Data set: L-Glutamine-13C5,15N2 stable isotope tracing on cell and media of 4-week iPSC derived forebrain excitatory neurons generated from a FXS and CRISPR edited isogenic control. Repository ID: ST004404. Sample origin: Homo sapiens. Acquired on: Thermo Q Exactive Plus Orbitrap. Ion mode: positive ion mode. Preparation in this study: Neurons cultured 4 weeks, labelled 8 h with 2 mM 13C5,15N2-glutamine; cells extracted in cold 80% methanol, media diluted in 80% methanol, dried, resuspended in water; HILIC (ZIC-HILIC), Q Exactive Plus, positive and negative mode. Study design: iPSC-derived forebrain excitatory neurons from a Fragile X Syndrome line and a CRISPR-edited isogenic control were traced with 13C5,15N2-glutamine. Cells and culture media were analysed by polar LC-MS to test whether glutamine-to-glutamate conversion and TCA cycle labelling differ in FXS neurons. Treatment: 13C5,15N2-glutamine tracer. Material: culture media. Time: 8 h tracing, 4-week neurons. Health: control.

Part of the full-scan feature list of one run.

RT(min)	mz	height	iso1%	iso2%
3.07	193.109	6.9e4	-	-
3.07	208.154	6.7e4	-	-
3.07	158.173	6.5e4	-	-
3.07	101.035	6.1e4	-	-
3.07	108.056	6.1e4	-	-
3.07	178.109	4.1e4	-	-
3.07	99.075	3.9e4	-	-
3.07	207.124	3.6e4	-	-
3.07	200.165	3.5e4	-	-
3.09	368.425	2.0e5	-	-
3.09	284.961	6.9e4	-	-
3.09	245.101	6.5e4	-	-
3.09	168.102	5.4e4	-	-
3.09	531.408	4.8e4	-	-
3.09	196.133	3.7e4	-	-
3.09	117.091	3.6e4	-	-
3.09	876.799	3.3e4	-	-
3.12	399.027	6.3e4	-	-
3.12	135.117	4.9e4	-	-
3.12	238.180	4.1e4	-	-
3.12	235.181	3.5e4	-	-
3.14	80.021	2.5e5	-	-
3.14	372.319	1.3e5	-	-
3.14	179.093	9.3e4	-	-
3.14	192.138	5.2e4	-	-
3.17	453.343	6.0e4	-	-
3.19	90.092	6.4e5	-	-
3.19	97.040	1.1e5	-	-
3.19	79.028	7.6e4	-	-
3.19	237.135	5.4e4	-	-
3.19	268.177	5.1e4	-	-
3.19	115.076	4.1e4	-	-
3.19	192.102	3.6e4	-	-
3.21	212.033	7.8e4	-	-
3.21	369.428	6.3e4	-	-
3.21	79.045	5.8e4	-	-
3.21	84.064	5.4e4	-	-
3.21	254.175	4.7e4	-	-
3.21	393.297	4.3e4	-	-
3.24	79.024	2.0e5	-	-
3.24	106.053	1.4e5	-	-
3.24	164.082	9.6e4	-	-
3.24	176.092	7.7e4	-	-
3.24	140.071	7.3e4	-	-
3.24	122.044	7.0e4	-	-
3.24	297.243	4.4e4	-	-
3.24	185.129	4.4e4	-	-
3.24	261.121	4.2e4	-	-
3.24	429.279	3.3e4	-	-
3.26	102.092	3.9e5	-	-
3.26	112.076	1.3e5	-	-
3.26	100.051	1.2e5	-	-
3.26	79.025	1.2e5	-	-
3.26	79.027	9.2e4	-	-
3.26	148.043	8.0e4	-	-
3.26	248.175	7.0e4	-	-
3.26	286.238	5.4e4	-	-
3.26	246.157	4.9e4	-	-
3.26	417.376	4.3e4	-	-
3.26	186.149	4.1e4	-	-
3.26	340.394	3.8e4	-	-
3.26	164.107	3.7e4	-	-
3.29	118.087	6.9e5	-	-
3.29	709.514	5.2e4	-	-
3.29	136.112	4.6e4	-	-
3.29	200.201	3.9e4	-	-
3.29	133.097	3.7e4	-	-
3.31	104.037	5.1e4	-	-
3.31	124.041	4.9e4	-	-
3.31	184.133	4.8e4	-	-
3.31	162.076	4.2e4	-	-
3.31	221.074	3.7e4	-	-
3.31	173.092	3.5e4	-	-
3.33	126.066	3.4e5	-	-
3.33	176.038	1.4e5	-	-
3.33	550.628	7.2e4	-	-
3.33	160.901	6.2e4	-	-
3.33	156.991	5.5e4	-	-
3.33	445.164	4.8e4	-	-
3.33	162.113	4.3e4	-	-
3.33	133.086	4.0e4	-	-
3.33	105.074	3.9e4	-	-
3.33	166.065	3.6e4	-	-
3.36	224.112	9.9e4	-	-
3.36	188.092	8.7e4	-	-
3.36	250.093	6.9e4	-	-
3.36	215.158	4.9e4	-	-
3.36	154.990	4.6e4	-	-
3.36	161.082	3.8e4	-	-
3.36	204.123	3.8e4	-	-
3.36	121.076	3.4e4	-	-
3.36	332.279	3.4e4	-	-
3.38	148.097	6.6e5	7	-
3.38	143.082	1.7e5	-	-
3.38	754.573	3.8e4	-	-
3.41	263.096	5.4e5	13	-
3.41	170.092	1.3e5	-	-
3.41	266.080	8.0e4	-	-
3.41	198.149	5.7e4	-	-
3.41	117.091	4.9e4	-	-
3.41	246.183	4.8e4	-	-
3.41	215.077	4.7e4	-	-
3.41	106.066	4.5e4	-	-
3.41	153.091	4.2e4	-	-
3.41	186.944	3.1e4	-	-
3.41	173.165	3.0e4	-	-
3.43	356.156	8.0e4	-	-
3.43	131.090	5.4e4	-	-
3.43	180.045	4.8e4	-	-
3.43	192.138	4.4e4	-	-
3.43	228.124	4.3e4	-	-
3.43	196.133	4.2e4	-	-
3.43	252.025	4.0e4	-	-
3.43	197.103	3.7e4	-	-
3.43	224.037	3.6e4	-	-
3.43	259.190	3.5e4	-	-
3.43	170.129	3.1e4	-	-
3.46	144.928	2.9e5	-	-
3.46	244.154	2.1e5	23	-
3.46	139.050	1.8e5	-	-
3.46	166.975	5.2e4	-	-
3.46	182.118	3.9e4	-	-
3.46	263.146	3.4e4	-	-
3.48	105.045	1.3e5	-	-
3.48	234.918	6.8e4	-	-
3.48	168.946	6.7e4	-	-
3.48	85.029	6.7e4	-	-
3.48	167.154	4.3e4	-	-
3.50	118.087	6.5e5	-	-
3.50	131.118	5.5e5	-	-
3.50	252.109	2.8e5	13	-
3.50	142.098	5.1e4	-	-
3.50	378.138	3.9e4	-	-
3.50	274.910	3.7e4	-	-
3.50	83.050	3.5e4	-	-
3.53	106.087	4.0e5	-	-
3.53	121.040	1.9e5	-	-
3.53	208.133	8.1e4	-	-
3.53	187.097	5.5e4	-	-
3.53	296.052	4.7e4	-	-
3.53	246.157	3.9e4	-	-
3.53	180.113	3.7e4	-	-
3.53	311.269	2.8e4	-	-
3.55	89.060	4.2e4	-	-
3.58	78.956	5.5e4	-	-
3.58	127.123	4.0e4	-	-
3.60	165.102	5.5e4	-	-
3.60	215.158	4.4e4	-	-
3.60	166.123	4.3e4	-	-
3.60	150.128	4.1e4	-	-
3.60	127.062	4.0e4	-	-
3.60	191.029	4.0e4	-	-
3.60	133.076	4.0e4	-	-
3.60	174.149	3.1e4	-	-
3.60	251.054	3.0e4	-	-
3.62	134.081	4.7e5	-	-
3.62	146.027	3.3e5	-	-
3.62	237.164	4.9e4	-	-
3.62	197.129	4.9e4	-	-
3.62	143.118	4.7e4	-	-
3.62	680.479	3.6e4	-	-
3.62	195.113	3.0e4	-	-
3.65	436.342	5.5e4	-	-
3.65	294.254	4.9e4	-	-
3.67	228.124	5.1e4	-	-
3.67	252.159	3.7e4	-	-
3.67	285.181	3.5e4	-	-
3.67	163.087	3.4e4	-	-
3.70	170.081	2.7e5	-	-
3.70	163.133	7.4e4	-	-
3.70	326.280	4.7e4	-	-
3.70	126.128	4.6e4	-	-
3.70	320.295	3.5e4	-	-
3.70	213.094	2.9e4	-	-
3.72	113.071	3.0e5	-	-
3.72	167.082	1.6e5	-	-
3.72	173.129	5.1e4	-	-
3.72	178.036	4.2e4	-	-
3.72	229.119	4.1e4	-	-
3.72	191.093	3.9e4	-	-
3.72	332.279	3.8e4	-	-
3.72	209.060	3.7e4	-	-
3.72	194.154	3.5e4	-	-
3.72	184.074	3.4e4	-	-
3.72	171.076	3.2e4	-	-
3.72	205.086	3.2e4	-	-
3.75	137.107	5.0e4	-	-
3.75	212.165	4.3e4	-	-
3.75	97.992	3.9e4	-	-
3.75	183.113	3.7e4	-	-
3.75	240.142	3.7e4	-	-
3.75	129.055	3.4e4	-	-
3.77	186.076	5.3e4	-	-
3.77	100.022	4.6e4	-	-
3.77	258.243	3.5e4	-	-
3.77	200.201	3.4e4	-	-
3.77	110.097	2.7e4	-	-
3.77	173.082	2.6e4	-	-
3.79	208.170	5.8e4	-	-
3.79	187.144	5.8e4	-	-
3.79	560.471	4.1e4	-	-
3.79	95.024	3.5e4	-	-
3.79	192.138	3.3e4	-	-
3.82	105.045	1.3e5	-	-
3.82	122.060	1.2e5	-	-
3.82	208.002	9.0e4	-	-
3.82	133.064	5.0e4	-	-
3.82	146.118	4.6e4	-	-
3.82	142.061	4.0e4	-	-
3.82	151.061	3.5e4	-	-
3.82	270.315	2.8e4	-	-
3.84	226.119	2.0e5	-	-
3.84	235.164	7.5e4	-	-
3.84	269.211	6.4e4	-	-
3.84	232.170	5.5e4	-	-
3.84	96.056	5.4e4	-	-
3.84	244.264	4.5e4	-	-
3.84	209.103	4.4e4	-	-
3.84	133.101	4.2e4	-	-
3.84	204.124	3.8e4	-	-
3.84	210.149	3.8e4	-	-
3.84	173.165	3.3e4	-	-
3.87	90.092	6.7e5	-	-
3.87	143.154	2.6e5	-	-
3.87	331.129	9.5e4	-	-
3.87	170.097	8.0e4	-	-
3.87	311.269	5.9e4	-	-
3.87	238.180	4.1e4	-	-
3.87	161.082	3.8e4	-	-
3.87	229.983	3.8e4	-	-
3.87	170.129	3.5e4	-	-
3.89	155.093	5.4e4	-	-
3.89	178.098	5.0e4	-	-
3.89	369.428	4.8e4	-	-
3.89	156.991	4.7e4	-	-
3.89	162.055	4.7e4	-	-
3.89	184.133	3.9e4	-	-
3.91	131.118	5.5e5	-	-
3.91	189.123	5.9e4	-	-
3.91	305.135	5.0e4	-	-
3.91	211.181	4.8e4	-	-
3.91	297.242	4.3e4	-	-
3.91	197.129	3.9e4	-	-
3.91	229.155	3.6e4	-	-
3.91	254.175	3.6e4	-	-
3.91	105.070	3.6e4	-	-
3.91	240.171	3.1e4	-	-
3.94	115.123	5.3e5	-	-
3.94	139.087	1.5e5	-	-
3.94	220.096	5.7e4	-	-
3.94	181.097	5.6e4	-	-
3.94	239.128	5.1e4	-	-
3.94	198.149	4.9e4	-	-
3.94	91.095	4.3e4	-	-
3.94	133.097	4.3e4	-	-
3.94	224.164	3.7e4	-	-
3.94	116.082	3.5e4	-	-
3.94	72.083	3.2e4	-	-
3.96	200.237	6.6e4	-	-
3.96	135.117	5.2e4	-	-
3.96	173.092	4.9e4	-	-
3.96	178.108	3.9e4	-	-
3.96	195.088	3.9e4	-	-
3.96	97.065	3.7e4	-	-
3.96	172.146	3.6e4	-	-
3.96	214.217	3.5e4	-	-
3.96	196.097	3.4e4	-	-
3.99	74.061	4.4e5	-	-
3.99	268.212	6.5e4	-	-
3.99	709.514	5.1e4	-	-
3.99	531.408	4.8e4	-	-
3.99	400.887	4.8e4	-	-
3.99	105.074	4.8e4	-	-
3.99	232.119	3.3e4	-	-
4.01	186.149	4.0e4	-	-
4.01	127.062	3.8e4	-	-
4.06	97.077	6.7e5	-	-
4.06	84.056	7.1e4	-	-
4.06	104.037	6.1e4	-	-
4.06	141.077	4.4e4	-	-
4.08	101.071	2.1e5	-	-
4.08	370.046	5.6e4	-	-
4.08	265.155	5.5e4	-	-
4.08	150.066	4.7e4	-	-
4.08	133.064	4.6e4	-	-
4.08	228.123	4.4e4	-	-
4.08	154.134	3.9e4	-	-
4.08	560.471	3.7e4	-	-
4.08	107.086	3.2e4	-	-
4.11	174.113	1.1e5	-	-
4.11	269.100	9.5e4	-	-
4.11	223.169	4.6e4	-	-
4.11	142.159	4.4e4	-	-
4.11	178.086	4.3e4	-	-
4.11	171.077	3.2e4	-	-
4.13	87.056	1.0e5	-	-
4.13	206.067	6.7e4	-	-
4.13	286.958	6.5e4	-	-
4.13	168.102	5.6e4	-	-
4.13	115.051	5.4e4	-	-
4.13	446.033	5.0e4	-	-
4.13	99.067	5.0e4	-	-
4.13	204.049	4.4e4	-	-
4.13	353.207	3.7e4	-	-
4.16	88.022	2.2e5	-	-
4.16	335.106	1.1e5	-	-
4.16	391.284	9.8e4	-	-
4.18	475.170	7.6e4	-	-
4.18	302.038	4.6e4	-	-
4.18	85.040	4.2e4	-	-
4.18	209.154	3.3e4	-	-
4.20	102.128	3.6e5	-	-
4.20	159.100	4.2e4	-	-
4.23	104.071	6.7e5	-	-
4.23	134.027	2.6e5	-	-
4.23	205.086	5.2e4	-	-
4.23	89.060	3.8e4	-	-
4.23	133.101	3.6e4	-	-
4.23	199.176	3.2e4	-	-
4.25	304.074	1.1e5	-	-
4.25	180.138	1.0e5	-	-
4.25	127.123	5.1e4	-	-
4.25	259.190	4.7e4	-	-
4.25	210.149	4.2e4	-	-
4.25	245.149	4.1e4	-	-
4.25	207.124	3.6e4	-	-
4.28	286.064	7.4e4	-	-
4.28	185.100	7.2e4	-	-
4.28	184.134	4.1e4	-	-
4.28	305.134	3.5e4	-	-
4.30	251.070	2.5e5	-	-
4.30	220.097	1.2e5	-	-
4.30	132.066	9.8e4	-	-
4.30	116.035	5.5e4	-	-
4.30	201.160	4.5e4	-	-
4.30	105.034	3.9e4	-	-
4.30	194.154	3.1e4	-	-
4.32	131.118	5.9e5	-	-
4.32	134.118	3.2e5	-	-
4.32	461.211	8.3e4	-	-
4.32	220.137	7.0e4	-	-
4.32	273.051	6.4e4	-	-
4.32	187.144	5.4e4	-	-
4.35	74.061	6.3e5	-	-
4.35	128.082	1.4e5	-	-
4.35	137.065	1.4e5	-	-
4.35	483.193	1.1e5	-	-
4.35	166.050	9.1e4	-	-
4.35	220.100	7.3e4	-	-
4.35	142.061	6.1e4	-	-
4.35	191.180	6.0e4	-	-
4.35	265.176	5.7e4	-	-
4.35	185.129	5.4e4	-	-
4.35	178.036	4.9e4	-	-
4.35	150.066	4.8e4	-	-
4.35	106.066	4.2e4	-	-
4.35	205.108	3.9e4	-	-
4.35	221.074	3.9e4	-	-
4.37	264.082	4.7e5	14	-
4.37	88.113	3.3e5	-	-
4.37	220.109	3.1e5	-	-
4.37	220.129	3.0e5	-	-
4.37	290.123	1.8e5	-	-
4.37	220.104	1.6e5	-	-
4.37	149.092	1.0e5	-	-
4.37	242.113	5.1e4	-	-
4.37	220.223	5.0e4	-	-
4.37	165.102	4.7e4	-	-
4.37	172.112	4.3e4	-	-
4.37	213.094	3.8e4	-	-
4.40	184.097	6.6e5	-	-
4.40	90.055	4.4e5	-	-
4.40	137.059	1.2e5	-	-
4.40	246.114	1.2e5	-	-
4.40	280.056	1.1e5	-	-
4.40	560.471	5.1e4	-	-
4.40	453.188	4.5e4	-	-
4.42	120.102	3.1e5	-	-
4.42	226.053	2.1e5	-	-
4.42	324.092	1.8e5	-	-
4.42	212.103	1.4e5	-	-
4.42	148.087	1.1e5	-	-
4.42	346.073	7.8e4	-	-
4.42	505.175	7.0e4	-	-
4.42	417.377	5.8e4	-	-
4.42	97.992	5.8e4	-	-
4.42	323.095	5.5e4	-	-
4.42	252.160	4.4e4	-	-
4.42	283.114	4.2e4	-	-
4.42	104.109	4.0e4	-	-
4.42	212.128	3.1e4	-	-
4.44	245.095	3.6e5	13	-
4.44	258.074	2.5e5	-	-
4.44	98.024	6.8e4	-	-
4.44	312.105	5.1e4	-	-
4.44	182.056	4.6e4	-	-
4.44	94.046	4.5e4	-	-
4.44	368.153	4.4e4	-	-
4.44	189.114	4.0e4	-	-
4.44	209.165	3.3e4	-	-
